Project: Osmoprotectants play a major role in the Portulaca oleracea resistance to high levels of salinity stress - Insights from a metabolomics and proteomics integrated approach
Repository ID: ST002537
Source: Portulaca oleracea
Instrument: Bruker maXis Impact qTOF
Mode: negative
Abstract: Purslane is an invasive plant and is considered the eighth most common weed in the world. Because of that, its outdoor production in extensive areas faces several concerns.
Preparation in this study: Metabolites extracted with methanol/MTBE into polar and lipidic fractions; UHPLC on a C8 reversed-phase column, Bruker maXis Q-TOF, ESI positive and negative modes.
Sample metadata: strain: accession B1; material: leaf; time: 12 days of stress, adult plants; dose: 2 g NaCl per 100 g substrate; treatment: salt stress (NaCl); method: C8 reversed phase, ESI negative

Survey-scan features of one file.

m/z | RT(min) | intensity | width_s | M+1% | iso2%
184.9 | 15.69 | 6.2e2 | 3 | - | -
144.9 | 15.72 | 7.5e3 | 65 | - | -
103.0 | 15.74 | 6.8e2 | 3 | - | -
113.9 | 15.75 | 1.9e3 | 53 | - | -
100.9 | 15.75 | 1.8e3 | 7 | - | -
212.9 | 15.75 | 8.0e2 | 29 | - | -
200.9 | 15.75 | 7.1e2 | 6 | - | -
145.9 | 15.77 | 1.1e3 | 42 | - | -
409.2 | 15.79 | 1.4e3 | 4 | - | -
455.3 | 15.79 | 1.4e3 | 3 | - | -
118.9 | 15.79 | 8.5e2 | 9 | - | -
312.8 | 15.80 | 8.0e2 | 7 | - | -
160.9 | 15.81 | 7.2e2 | 6 | - | -
397.2 | 15.89 | 9.6e2 | 19 | - | -
459.3 | 15.89 | 7.9e2 | 4 | - | -
265.1 | 15.91 | 7.8e2 | 8 | - | -
114.9 | 15.92 | 7.4e2 | 9 | - | -
157.0 | 15.95 | 5.0e2 | 3 | - | -
407.2 | 15.95 | 1.5e3 | 36 | - | -
160.9 | 15.95 | 8.5e2 | 7 | - | -
265.1 | 15.98 | 8.0e2 | 5 | - | -
421.2 | 15.99 | 1.4e3 | 8 | - | -
379.2 | 16.02 | 6.6e2 | 12 | - | -
293.2 | 16.14 | 5.8e3 | 18 | - | -
421.2 | 16.16 | 2.6e3 | 12 | - | -
294.2 | 16.16 | 1.1e3 | 22 | - | -
379.2 | 16.19 | 6.8e2 | 5 | - | -
103.0 | 16.19 | 5.8e2 | 5 | - | -
327.2 | 16.20 | 5.2e2 | 3 | - | -
434.3 | 16.22 | 5.6e2 | 6 | - | -
361.2 | 16.24 | 7.2e2 | 11 | - | -
160.9 | 16.24 | 6.3e2 | 3 | - | -
265.1 | 16.25 | 8.0e2 | 17 | - | -
157.0 | 16.26 | 6.3e2 | 3 | - | -
84.0 | 16.29 | 1.4e3 | 91 | - | -
501.2 | 16.29 | 5.8e2 | 4 | - | -
434.3 | 16.31 | 6.0e2 | 3 | - | -
323.2 | 16.32 | 1.0e3 | 18 | - | -
367.3 | 16.32 | 7.9e2 | 5 | - | -
99.9 | 16.35 | 5.3e3 | 51 | - | -
379.2 | 16.37 | 8.6e2 | 23 | - | -
165.0 | 16.40 | 1.3e3 | 18 | - | -
322.1 | 16.40 | 1.1e3 | 127 | - | -
103.0 | 16.42 | 8.5e2 | 7 | - | -
434.3 | 16.45 | 4.9e2 | 3 | - | -
121.0 | 16.47 | 8.6e2 | 4 | - | -
297.2 | 16.47 | 2.1e3 | 65 | - | -
181.0 | 16.50 | 1.2e3 | 64 | - | -
145.9 | 16.52 | 7.8e2 | 5 | - | -
312.2 | 16.61 | 1.1e3 | 36 | - | -
265.1 | 16.61 | 6.3e2 | 3 | - | -
89.0 | 16.64 | 3.0e3 | 99 | - | -
100.9 | 16.65 | 9.1e2 | 13 | - | -
491.2 | 16.69 | 9.3e2 | 9 | - | -
394.2 | 16.69 | 6.7e2 | 2 | - | -
506.3 | 16.70 | 7.5e2 | 5 | - | -
433.3 | 16.71 | 6.9e4 | 8 | 21 | 3
501.2 | 16.71 | 9.8e3 | 10 | - | -
517.2 | 16.72 | 1.8e3 | 9 | - | -
117.9 | 16.72 | 7.6e2 | 6 | - | -
569.2 | 16.73 | 1.4e3 | 11 | - | -
502.3 | 16.74 | 2.4e3 | 11 | - | -
312.2 | 16.78 | 1.1e3 | 10 | - | -
325.2 | 16.81 | 3.8e4 | 14 | - | -
433.3 | 16.85 | 7.2e3 | 3 | - | -
383.1 | 16.87 | 7.9e2 | 6 | - | -
117.9 | 16.90 | 7.2e2 | 8 | - | -
461.2 | 16.90 | 1.1e3 | 8 | - | -
529.1 | 16.91 | 7.8e2 | 5 | - | -
393.2 | 16.91 | 5.8e3 | 16 | 23 | -
379.2 | 16.91 | 1.0e3 | 15 | - | -
452.9 | 16.93 | 1.3e3 | 5 | - | -
536.9 | 16.94 | 7.2e2 | 4 | - | -
316.9 | 16.95 | 4.5e3 | 6 | - | -
384.9 | 16.95 | 2.0e3 | 6 | - | -
238.9 | 16.95 | 8.4e2 | 8 | - | -
157.0 | 16.95 | 8.0e2 | 8 | - | -
249.0 | 16.95 | 7.5e3 | 8 | - | -
306.9 | 16.96 | 6.2e2 | 5 | - | -
312.2 | 16.96 | 5.8e2 | 4 | - | -
468.9 | 16.97 | 1.2e3 | 6 | - | -
212.9 | 16.97 | 5.8e2 | 3 | - | -
181.0 | 16.98 | 4.1e3 | 11 | - | -
332.9 | 16.98 | 3.1e3 | 7 | - | -
400.9 | 16.98 | 1.8e3 | 7 | - | -
484.9 | 16.98 | 1.2e3 | 6 | - | -
144.9 | 17.00 | 4.0e3 | 11 | - | -
416.9 | 17.00 | 1.8e3 | 5 | - | -
500.8 | 17.00 | 1.1e3 | 5 | - | -
348.9 | 17.01 | 2.1e3 | 6 | - | -
196.9 | 17.01 | 1.6e3 | 6 | - | -
568.8 | 17.01 | 9.8e2 | 3 | - | -
113.0 | 17.01 | 1.8e4 | 13 | - | -
364.9 | 17.01 | 8.7e2 | 5 | - | -
432.9 | 17.02 | 1.0e3 | 4 | - | -
322.9 | 17.02 | 5.0e2 | 2 | - | -
129.0 | 17.02 | 3.0e3 | 6 | - | -
280.9 | 17.02 | 1.7e3 | 5 | - | -
264.9 | 17.03 | 3.8e3 | 6 | - | -
103.0 | 17.04 | 1.1e3 | 14 | - | -
157.0 | 17.04 | 8.0e2 | 4 | - | -
409.1 | 17.05 | 1.4e3 | 7 | - | -
333.1 | 17.07 | 1.5e3 | 2 | - | -
407.2 | 17.07 | 8.0e2 | 3 | - | -
84.0 | 17.07 | 6.1e2 | 5 | - | -
379.2 | 17.07 | 1.3e3 | 3 | - | -
325.2 | 17.08 | 3.9e4 | 3 | 15 | 4
265.1 | 17.08 | 1.2e4 | 2 | 11 | -
339.2 | 17.08 | 5.0e3 | 3 | - | -
130.0 | 17.08 | 1.5e3 | 11 | - | -
311.2 | 17.08 | 6.4e3 | 3 | 16 | -
297.1 | 17.08 | 3.1e3 | 3 | 24 | -
231.9 | 17.09 | 1.2e3 | 2 | - | -
187.9 | 17.09 | 1.1e3 | 7 | - | -
90.9 | 17.10 | 2.8e3 | 2 | - | -
330.8 | 17.10 | 1.6e3 | 1 | - | -
134.9 | 17.10 | 1.2e3 | 2 | - | -
182.9 | 17.10 | 1.2e3 | 9 | - | -
92.9 | 17.10 | 9.3e2 | 2 | - | -
340.9 | 17.10 | 7.9e3 | 2 | - | -
342.9 | 17.10 | 5.8e3 | 2 | - | -
192.9 | 17.10 | 4.6e3 | 2 | - | -
194.9 | 17.10 | 1.7e3 | 2 | - | -
344.9 | 17.10 | 1.7e3 | 2 | - | -
146.9 | 17.10 | 1.4e3 | 3 | - | -
490.8 | 17.10 | 1.3e3 | 1 | - | -
337.9 | 17.10 | 1.2e3 | 1 | - | -
189.9 | 17.10 | 1.1e3 | 2 | - | -
175.0 | 17.11 | 1.7e3 | 2 | - | -
338.9 | 17.11 | 1.6e3 | 4 | - | -
235.9 | 17.11 | 1.0e3 | 3 | - | -
179.0 | 17.11 | 8.3e2 | 4 | - | -
123.9 | 17.15 | 5.8e2 | 3 | - | -
197.9 | 17.17 | 7.9e2 | 5 | - | -
172.9 | 17.18 | 9.7e2 | 4 | - | -
328.8 | 17.18 | 6.7e2 | 4 | - | -
102.9 | 17.18 | 1.3e3 | 13 | - | -
326.8 | 17.20 | 1.4e3 | 8 | - | -
136.9 | 17.20 | 5.6e2 | 3 | - | -
170.9 | 17.21 | 1.2e3 | 5 | - | -
146.9 | 17.23 | 2.5e3 | 11 | - | -
171.9 | 17.23 | 1.0e3 | 9 | - | -
207.9 | 17.25 | 1.2e3 | 7 | - | -
190.9 | 17.25 | 5.5e3 | 11 | - | -
353.9 | 17.25 | 6.7e2 | 2 | - | -
262.9 | 17.25 | 6.6e2 | 5 | - | -
317.9 | 17.26 | 7.2e2 | 4 | - | -
146.9 | 17.26 | 2.5e3 | 11 | - | -
336.9 | 17.26 | 2.3e3 | 9 | - | -
235.9 | 17.27 | 1.2e3 | 5 | - | -
498.8 | 17.27 | 1.1e3 | 4 | - | -
172.9 | 17.29 | 8.8e2 | 3 | - | -
195.8 | 17.30 | 1.4e3 | 2 | - | -
157.9 | 17.30 | 1.2e3 | 3 | - | -
162.8 | 17.30 | 1.8e3 | 2 | - | -
160.8 | 17.30 | 1.8e3 | 2 | - | -
197.8 | 17.30 | 1.2e3 | 2 | - | -
161.9 | 17.30 | 9.4e2 | 2 | - | -
159.9 | 17.30 | 8.5e2 | 3 | - | -
199.8 | 17.30 | 8.3e2 | 1 | - | -
163.8 | 17.30 | 7.0e2 | 1 | - | -
205.8 | 17.31 | 1.1e3 | 2 | - | -
125.9 | 17.31 | 9.5e2 | 2 | - | -
170.9 | 17.31 | 1.1e3 | 3 | - | -
215.9 | 17.32 | 7.0e2 | 2 | - | -
217.9 | 17.33 | 7.1e2 | 3 | - | -
225.9 | 17.36 | 7.4e2 | 16 | - | -
116.9 | 17.36 | 7.1e3 | 4 | 11 | -
115.9 | 17.36 | 2.2e3 | 3 | - | -
144.9 | 17.36 | 2.0e3 | 5 | - | -
325.2 | 17.37 | 7.5e2 | 3 | - | -
99.9 | 17.38 | 7.8e2 | 4 | - | -
317.9 | 17.45 | 9.9e2 | 11 | - | -
103.9 | 17.46 | 1.3e3 | 29 | - | -
469.8 | 17.46 | 1.2e3 | 18 | - | -
498.8 | 17.47 | 1.7e3 | 18 | - | -
171.9 | 17.47 | 1.0e3 | 12 | - | -
336.9 | 17.48 | 2.7e3 | 18 | - | -
307.9 | 17.48 | 1.6e3 | 28 | - | -
207.0 | 17.50 | 7.4e2 | 5 | - | -
190.9 | 17.51 | 5.3e3 | 27 | - | -
326.8 | 17.53 | 1.0e3 | 20 | - | -
453.8 | 17.53 | 8.2e2 | 14 | - | -
352.9 | 17.54 | 2.0e3 | 25 | - | -
262.9 | 17.59 | 8.8e2 | 22 | - | -
235.9 | 17.63 | 2.3e3 | 48 | - | -
469.8 | 17.68 | 1.1e3 | 7 | - | -
113.0 | 17.70 | 6.2e2 | 2 | - | -
225.9 | 17.72 | 6.6e2 | 2 | - | -
113.0 | 17.77 | 6.3e2 | 3 | - | -
207.0 | 17.86 | 8.0e2 | 6 | - | -
113.0 | 17.93 | 7.6e2 | 3 | - | -
207.0 | 17.99 | 6.8e2 | 2 | - | -
207.0 | 18.07 | 6.2e2 | 4 | - | -
113.0 | 18.17 | 7.7e2 | 4 | - | -
207.0 | 18.28 | 5.6e2 | 3 | - | -
207.0 | 18.38 | 6.2e2 | 5 | - | -
146.9 | 18.60 | 8.3e2 | 5 | - | -
235.9 | 19.14 | 7.6e2 | 7 | - | -
190.9 | 19.21 | 7.1e2 | 5 | - | -
207.0 | 19.29 | 6.0e2 | 4 | - | -
190.9 | 19.41 | 6.1e2 | 4 | - | -
235.9 | 19.51 | 7.8e2 | 3 | - | -
